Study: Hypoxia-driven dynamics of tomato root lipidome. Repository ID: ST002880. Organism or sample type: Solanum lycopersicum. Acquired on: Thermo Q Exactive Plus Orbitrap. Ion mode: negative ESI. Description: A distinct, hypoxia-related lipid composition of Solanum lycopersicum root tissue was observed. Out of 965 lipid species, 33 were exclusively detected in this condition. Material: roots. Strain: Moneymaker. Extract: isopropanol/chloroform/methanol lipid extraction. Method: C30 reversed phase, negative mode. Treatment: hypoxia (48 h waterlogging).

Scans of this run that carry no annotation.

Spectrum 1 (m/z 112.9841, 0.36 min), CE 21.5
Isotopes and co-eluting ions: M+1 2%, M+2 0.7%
68.9942 : 100
112.9841 : 10

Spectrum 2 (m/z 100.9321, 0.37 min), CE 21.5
99.9243 : 54
100.8980 : 1
100.9245 : 95
100.9321 : 100
100.9550 : 1

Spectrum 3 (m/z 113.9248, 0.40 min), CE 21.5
68.9942 : 19
69.9975 : 16
97.9296 : 7
113.9248 : 100

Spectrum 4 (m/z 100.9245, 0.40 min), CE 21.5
58.9150 : 1
100.9244 : 100

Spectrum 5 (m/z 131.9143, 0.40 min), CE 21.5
99.9242 : 27
100.9320 : 4
115.9193 : 100

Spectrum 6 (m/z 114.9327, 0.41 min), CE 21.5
68.9941 : 6
97.9298 : 6
99.9243 : 65
113.1300 : 2
114.9326 : 100

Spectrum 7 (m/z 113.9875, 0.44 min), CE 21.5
53.0247 : 8
68.9942 : 100
69.9975 : 75
97.9298 : 66
113.9875 : 20

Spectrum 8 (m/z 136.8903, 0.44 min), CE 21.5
53.0267 : 3
93.0329 : 10
123.0218 : 3
136.8905 : 100

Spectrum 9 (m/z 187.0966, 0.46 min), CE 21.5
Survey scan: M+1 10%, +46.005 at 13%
80.9861 : 3
83.0527 : 3
97.9296 : 10
98.9376 : 15
99.9244 : 6
113.9247 : 34
125.0956 : 50
142.9275 : 7
159.8926 : 4
187.0966 : 100

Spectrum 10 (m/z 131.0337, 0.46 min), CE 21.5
87.0435 : 30
99.9243 : 100
113.9249 : 69
131.0330 : 13

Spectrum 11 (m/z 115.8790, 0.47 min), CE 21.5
99.9242 : 100

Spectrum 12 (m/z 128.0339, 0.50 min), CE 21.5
61.9572 : 5
84.0441 : 5
99.9240 : 11
128.0339 : 100

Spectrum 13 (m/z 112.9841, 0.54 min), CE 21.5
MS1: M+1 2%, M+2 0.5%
68.9942 : 100
112.9842 : 10

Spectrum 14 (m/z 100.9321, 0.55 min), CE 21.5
64.0551 : 1
100.9320 : 100

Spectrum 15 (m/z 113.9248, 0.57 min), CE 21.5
68.9942 : 21
69.9524 : 9
69.9567 : 9
69.9975 : 14
97.9297 : 9
111.8880 : 2
113.9247 : 100

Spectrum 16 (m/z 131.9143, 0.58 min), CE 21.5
99.9243 : 28
100.9321 : 5
115.9192 : 100

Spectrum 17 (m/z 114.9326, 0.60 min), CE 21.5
62.0063 : 2
68.9941 : 5
97.9295 : 11
99.9242 : 57
114.9326 : 100

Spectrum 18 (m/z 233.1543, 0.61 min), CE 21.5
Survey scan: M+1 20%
83.0486 : 2
173.8573 : 2
188.9429 : 4
233.1541 : 100

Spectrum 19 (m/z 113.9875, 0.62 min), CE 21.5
55.0860 : 7
68.9942 : 100
69.9976 : 82
97.9299 : 49
103.9278 : 8
113.9877 : 13

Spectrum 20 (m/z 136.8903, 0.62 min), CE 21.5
93.0330 : 10
93.0439 : 4
100.0399 : 4
105.0126 : 3
136.8904 : 100

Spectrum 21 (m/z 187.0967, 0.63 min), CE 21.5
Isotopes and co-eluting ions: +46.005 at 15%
97.9297 : 10
98.9376 : 15
99.9242 : 12
113.9247 : 40
116.9272 : 5
125.0958 : 42
135.1363 : 5
142.9273 : 13
187.0966 : 100

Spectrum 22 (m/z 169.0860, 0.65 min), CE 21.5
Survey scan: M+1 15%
56.8638 : 12
71.1092 : 10
71.1311 : 14
71.1356 : 40
71.7597 : 11
79.2313 : 12
108.3409 : 11
112.7216 : 11
125.0958 : 100
169.0854 : 45

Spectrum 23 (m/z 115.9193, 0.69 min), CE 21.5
99.9243 : 11
115.9193 : 100

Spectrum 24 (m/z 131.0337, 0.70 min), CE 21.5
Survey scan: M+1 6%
79.9216 : 7
80.1133 : 7
87.0353 : 7
87.0435 : 52
98.9376 : 8
99.9243 : 100
113.0229 : 7
113.9249 : 83
123.1123 : 8
131.0333 : 22

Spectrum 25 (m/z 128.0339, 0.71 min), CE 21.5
51.0642 : 11
53.5285 : 11
54.7698 : 13
56.8790 : 11
66.4437 : 13
70.4758 : 100
76.7609 : 12
116.4129 : 14
128.0335 : 86

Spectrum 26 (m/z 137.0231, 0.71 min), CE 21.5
93.0331 : 100
93.0439 : 32
137.0231 : 67

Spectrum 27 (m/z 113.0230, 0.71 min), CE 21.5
68.9942 : 100

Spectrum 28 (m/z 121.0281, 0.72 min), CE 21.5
53.0131 : 6
100.9245 : 7
115.0094 : 6
121.0281 : 100

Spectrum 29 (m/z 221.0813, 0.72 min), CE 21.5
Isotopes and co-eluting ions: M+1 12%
71.1301 : 61
71.1347 : 100
106.0815 : 30
106.0951 : 34
125.6380 : 29
140.4583 : 36

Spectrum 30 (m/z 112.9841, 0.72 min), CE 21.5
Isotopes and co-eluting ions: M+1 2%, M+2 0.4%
68.9942 : 100
112.9842 : 9

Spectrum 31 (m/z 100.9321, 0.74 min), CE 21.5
94.0735 : 1
100.9320 : 100

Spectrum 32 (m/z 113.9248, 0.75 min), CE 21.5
68.9941 : 17
69.9976 : 18
97.9297 : 11
113.9248 : 100

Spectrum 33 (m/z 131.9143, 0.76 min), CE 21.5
71.1266 : 8
99.9243 : 33
100.9321 : 7
115.9193 : 100

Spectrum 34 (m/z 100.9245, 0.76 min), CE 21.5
72.1045 : 1
100.9244 : 100

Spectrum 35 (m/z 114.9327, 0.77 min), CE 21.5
68.9942 : 9
73.0781 : 3
97.9297 : 6
99.9243 : 61
114.9326 : 100

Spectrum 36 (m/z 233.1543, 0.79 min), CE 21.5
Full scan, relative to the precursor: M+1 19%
52.5281 : 2
68.4099 : 2
70.8466 : 13
89.3441 : 2
92.6156 : 2
92.6278 : 2
119.7610 : 2
136.2814 : 2
188.9412 : 3
233.1541 : 100

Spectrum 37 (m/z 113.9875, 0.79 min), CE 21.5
65.8886 : 10
68.9943 : 100
69.9976 : 100
90.0273 : 12
97.9298 : 62
113.9873 : 40

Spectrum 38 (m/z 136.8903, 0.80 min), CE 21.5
55.9685 : 4
91.0477 : 4
93.0330 : 10
93.0443 : 4
136.8903 : 100

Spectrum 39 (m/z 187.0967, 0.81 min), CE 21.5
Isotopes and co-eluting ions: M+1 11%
62.0494 : 4
97.9296 : 13
98.9374 : 15
99.9243 : 14
103.9956 : 5
113.9248 : 43
125.0954 : 44
142.9278 : 11
147.0475 : 6
187.0966 : 100

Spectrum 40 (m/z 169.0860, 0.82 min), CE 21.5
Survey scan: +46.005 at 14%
125.0959 : 14
132.8666 : 5
134.8641 : 20
134.8933 : 100
169.0860 : 5

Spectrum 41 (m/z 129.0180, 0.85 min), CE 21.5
57.0330 : 84
61.9868 : 10
67.0174 : 100
68.9967 : 10
83.0124 : 6
85.0279 : 43
99.9245 : 6
101.0230 : 6
101.0592 : 17
129.0181 : 32

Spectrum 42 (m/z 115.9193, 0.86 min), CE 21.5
62.9320 : 1
70.6605 : 4
99.9243 : 10
115.9193 : 100

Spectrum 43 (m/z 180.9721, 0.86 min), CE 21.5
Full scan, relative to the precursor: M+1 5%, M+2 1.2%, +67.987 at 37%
112.9842 : 100
149.0233 : 7

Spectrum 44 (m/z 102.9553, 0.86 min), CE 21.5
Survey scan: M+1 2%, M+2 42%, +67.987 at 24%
57.0330 : 70
59.0486 : 21
74.9603 : 67
102.9553 : 100

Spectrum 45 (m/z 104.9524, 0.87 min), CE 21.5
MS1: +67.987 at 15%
63.4510 : 8
66.8583 : 7
69.1848 : 100
69.1891 : 43
76.9572 : 41
84.5528 : 7
84.8065 : 7
97.2682 : 14
102.1842 : 7
104.9524 : 50

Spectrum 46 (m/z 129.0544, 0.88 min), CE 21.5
57.0331 : 87
61.9863 : 14
64.9760 : 14
67.0174 : 87
68.9965 : 15
85.0280 : 28
129.0544 : 100

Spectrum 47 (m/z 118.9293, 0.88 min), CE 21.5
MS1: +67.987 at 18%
61.9866 : 100
100.9245 : 63

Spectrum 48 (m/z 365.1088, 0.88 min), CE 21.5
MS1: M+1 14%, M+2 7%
57.0331 : 28
59.0487 : 25
92.9265 : 11
102.9554 : 8
103.0385 : 78
115.9192 : 6
131.0336 : 100
158.9743 : 16
277.1225 : 20
329.1228 : 7

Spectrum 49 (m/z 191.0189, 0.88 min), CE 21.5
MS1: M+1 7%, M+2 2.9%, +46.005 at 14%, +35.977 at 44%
57.0330 : 16
85.0279 : 15
99.0072 : 11
102.9471 : 4
129.0179 : 100
146.9376 : 3
191.0190 : 9

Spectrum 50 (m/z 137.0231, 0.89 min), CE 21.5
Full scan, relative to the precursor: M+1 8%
93.0330 : 7
93.0442 : 2
137.0231 : 100

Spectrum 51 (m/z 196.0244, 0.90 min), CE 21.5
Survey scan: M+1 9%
112.9842 : 22
152.0340 : 2
181.0006 : 47
196.0242 : 100

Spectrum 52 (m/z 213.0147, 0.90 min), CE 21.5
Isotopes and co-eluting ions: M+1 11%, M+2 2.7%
94.9236 : 4
128.9581 : 5
129.0543 : 2
169.1219 : 1
171.0650 : 2
197.9910 : 34
213.0146 : 100

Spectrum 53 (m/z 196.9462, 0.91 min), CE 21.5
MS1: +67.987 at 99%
69.9097 : 7
112.9842 : 100
129.0544 : 7
153.0908 : 5
182.0039 : 7

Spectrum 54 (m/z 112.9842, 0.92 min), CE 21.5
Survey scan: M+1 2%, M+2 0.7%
68.9942 : 100
70.9888 : 11
84.9891 : 8
112.9841 : 15

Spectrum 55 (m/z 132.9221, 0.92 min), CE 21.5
100.9321 : 6
115.9193 : 100
116.9193 : 4
132.9220 : 20

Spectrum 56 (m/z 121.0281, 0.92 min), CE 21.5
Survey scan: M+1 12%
70.5189 : 2
121.0281 : 100

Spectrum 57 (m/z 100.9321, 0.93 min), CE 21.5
70.0136 : 10
70.0181 : 9
100.9320 : 100

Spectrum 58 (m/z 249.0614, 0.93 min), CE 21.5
70.9077 : 3
72.9915 : 4
112.9842 : 100
115.0022 : 5
117.0542 : 8
145.0128 : 3
161.0444 : 12

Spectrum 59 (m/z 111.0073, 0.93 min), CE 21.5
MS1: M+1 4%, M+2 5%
55.0173 : 12
83.0123 : 100
111.0073 : 45

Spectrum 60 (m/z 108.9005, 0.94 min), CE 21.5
69.9737 : 94
69.9779 : 50
100.8799 : 13
108.9005 : 100
